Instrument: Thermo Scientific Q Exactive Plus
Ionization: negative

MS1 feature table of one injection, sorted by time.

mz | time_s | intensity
656.2506 | 832 | 7.3e5
301.1660 | 832 | 7.1e5
342.2650 | 832 | 5.2e5
337.1429 | 832 | 3.8e5
405.2857 | 832 | 2.8e5
449.3119 | 832 | 2.1e5
271.2279 | 832 | 2.0e5
493.3377 | 832 | 1.2e5
692.2271 | 832 | 8.8e4
789.1927 | 832 | 8.2e4
401.0910 | 832 | 8.1e4
298.0057 | 832 | 1.7e5
249.1497 | 832 | 1.3e5
853.2317 | 832 | 1.1e5
917.2479 | 832 | 9.4e4
113.9889 | 832 | 8.8e4
442.2961 | 833 | 1.4e5
463.3792 | 833 | 1.2e5
981.2444 | 833 | 1.1e5
348.2214 | 833 | 9.3e4
560.3590 | 834 | 2.1e5
543.3310 | 834 | 1.7e5
582.3410 | 834 | 9.4e4
462.1804 | 834 | 2.8e5
446.3273 | 834 | 1.9e5
423.1695 | 834 | 1.0e5
377.1639 | 834 | 9.7e4
212.9372 | 834 | 9.5e4
353.2121 | 835 | 8.3e5
356.1864 | 835 | 1.7e5
569.3327 | 835 | 1.4e5
416.2809 | 835 | 1.2e5
406.2574 | 836 | 4.6e5
527.3044 | 836 | 4.1e5
331.2307 | 836 | 2.1e5
384.2361 | 836 | 1.4e5
384.2755 | 836 | 7.5e5
399.1840 | 836 | 6.5e5
412.3431 | 836 | 5.6e5
689.4944 | 836 | 4.2e5
362.2549 | 836 | 2.8e5
117.9286 | 836 | 2.6e5
413.0939 | 836 | 2.0e5
943.7919 | 836 | 1.8e5
299.8081 | 836 | 1.8e5
365.2694 | 836 | 1.7e5
440.1869 | 836 | 1.6e5
495.3091 | 836 | 1.6e5
653.4436 | 836 | 1.3e5
382.1810 | 836 | 1.3e5
398.1765 | 836 | 9.9e4
441.1887 | 836 | 9.4e4
486.1927 | 836 | 9.0e4
134.8650 | 836 | 8.0e4
144.9234 | 837 | 7.8e5
453.2618 | 837 | 3.6e5
525.3070 | 837 | 2.2e5
386.2918 | 837 | 2.2e5
421.2958 | 837 | 2.2e5
357.2181 | 837 | 1.5e5
675.5563 | 837 | 1.2e5
677.5235 | 837 | 1.1e5
298.7072 | 837 | 1.1e5
407.2609 | 838 | 9.9e4
435.2337 | 839 | 3.4e5
481.2805 | 839 | 3.2e5
433.2957 | 839 | 2.9e5
345.2436 | 839 | 2.5e5
474.2447 | 839 | 2.3e5
505.2238 | 839 | 1.5e5
537.3275 | 839 | 1.5e5
336.2546 | 839 | 8.2e4
80.0117 | 839 | 1.4e5
474.2856 | 839 | 1.2e5
101.9808 | 840 | 3.7e5
269.2123 | 840 | 1.5e5
437.2541 | 841 | 4.6e5
312.1720 | 842 | 3.0e5
368.2804 | 842 | 1.9e5
146.9386 | 842 | 1.3e5
480.3092 | 842 | 1.1e5
212.9372 | 842 | 8.3e4
190.9285 | 842 | 2.7e5
248.9605 | 842 | 1.7e5
355.9582 | 842 | 8.9e4
316.9473 | 842 | 8.4e4
180.9732 | 843 | 1.9e5
185.9495 | 843 | 9.2e4
309.1741 | 843 | 7.8e5
479.3377 | 843 | 1.8e5
523.3639 | 843 | 8.6e4
257.2124 | 844 | 2.6e5
269.2123 | 844 | 1.8e5
365.2308 | 845 | 7.7e5
343.2490 | 845 | 6.9e5
393.2283 | 845 | 4.1e5
392.2476 | 845 | 3.3e5
397.1686 | 845 | 3.0e5
333.2203 | 845 | 2.1e5
433.2182 | 845 | 2.0e5
379.1947 | 845 | 1.0e5
443.1737 | 845 | 8.5e4
295.2278 | 846 | 9.6e4
271.2279 | 847 | 1.3e5
319.2277 | 847 | 8.7e4
349.2018 | 849 | 5.8e5
401.0763 | 849 | 1.0e5
220.1468 | 849 | 9.1e5
851.7472 | 849 | 5.2e5
890.7604 | 849 | 1.9e5
212.9372 | 849 | 1.1e5
386.2369 | 849 | 9.2e4
419.3014 | 851 | 9.4e4
339.2153 | 851 | 1.3e5
144.9234 | 852 | 7.1e5
461.3635 | 852 | 2.5e5
373.1632 | 853 | 7.4e5
507.3691 | 853 | 4.5e5
412.1741 | 853 | 3.0e5
441.1507 | 853 | 1.2e5
351.1814 | 853 | 1.2e5
477.3433 | 854 | 1.5e5
185.9496 | 854 | 9.6e4
325.2748 | 854 | 8.0e4
84.9907 | 855 | 8.4e5
191.0075 | 855 | 5.1e5
152.9781 | 855 | 2.2e5
298.0057 | 855 | 2.1e5
173.9784 | 855 | 2.0e5
258.9949 | 855 | 1.4e5
355.9582 | 855 | 9.6e4
562.3749 | 855 | 1.2e5
583.3494 | 855 | 1.0e5
523.3641 | 856 | 2.5e5
488.3019 | 856 | 2.1e5
471.2730 | 856 | 1.0e5
765.6471 | 856 | 9.4e4
510.2833 | 856 | 8.3e4
582.3469 | 856 | 8.1e4
301.2174 | 856 | 4.5e5
493.3534 | 856 | 2.2e5
483.2730 | 857 | 2.2e5
521.3328 | 857 | 2.1e5
313.2750 | 857 | 2.1e5
464.3146 | 857 | 1.4e5
560.3439 | 857 | 1.1e5
539.3227 | 857 | 9.0e4
524.1962 | 858 | 2.0e5
356.1868 | 858 | 1.8e5
287.9714 | 858 | 1.7e5
312.2545 | 858 | 1.4e5
326.9823 | 858 | 1.4e5
251.9481 | 858 | 1.2e5
444.3119 | 858 | 9.4e4
591.3188 | 859 | 1.9e5
495.2951 | 859 | 8.1e4
144.9234 | 860 | 8.7e5
151.9965 | 860 | 3.2e5
572.3374 | 860 | 1.3e5
497.2579 | 860 | 4.3e5
606.2414 | 860 | 1.3e5
389.2466 | 860 | 8.4e4
124.0015 | 861 | 8.9e5
419.2802 | 862 | 1.1e5
144.9234 | 863 | 8.5e5
219.9840 | 863 | 1.5e5
451.2700 | 863 | 1.1e5
212.9894 | 863 | 8.0e4
410.2732 | 864 | 1.6e5
340.2855 | 864 | 1.1e5
365.9931 | 864 | 9.2e4
139.9445 | 864 | 8.9e4
351.2027 | 864 | 6.3e5
305.1972 | 864 | 1.0e5
390.2136 | 864 | 1.0e5
547.3486 | 865 | 1.7e5
586.3595 | 865 | 1.0e5
355.2278 | 865 | 9.9e4
169.0255 | 866 | 4.3e5
401.2332 | 866 | 1.3e5
378.2261 | 866 | 9.3e5
144.9234 | 866 | 9.2e5
543.4631 | 866 | 4.1e5
623.4162 | 866 | 2.9e5
344.2442 | 866 | 2.9e5
356.2057 | 866 | 1.9e5
407.2027 | 866 | 1.9e5
565.4448 | 866 | 1.5e5
446.2135 | 866 | 1.4e5
311.2203 | 866 | 1.2e5
485.2244 | 866 | 1.1e5
317.2332 | 866 | 1.0e5
307.2047 | 866 | 8.8e4
505.2233 | 867 | 1.7e5
785.6011 | 867 | 1.4e5
407.2438 | 868 | 1.4e5
84.0091 | 868 | 1.0e6
285.2435 | 868 | 7.5e5
547.3488 | 869 | 1.0e5
327.1270 | 870 | 2.9e5
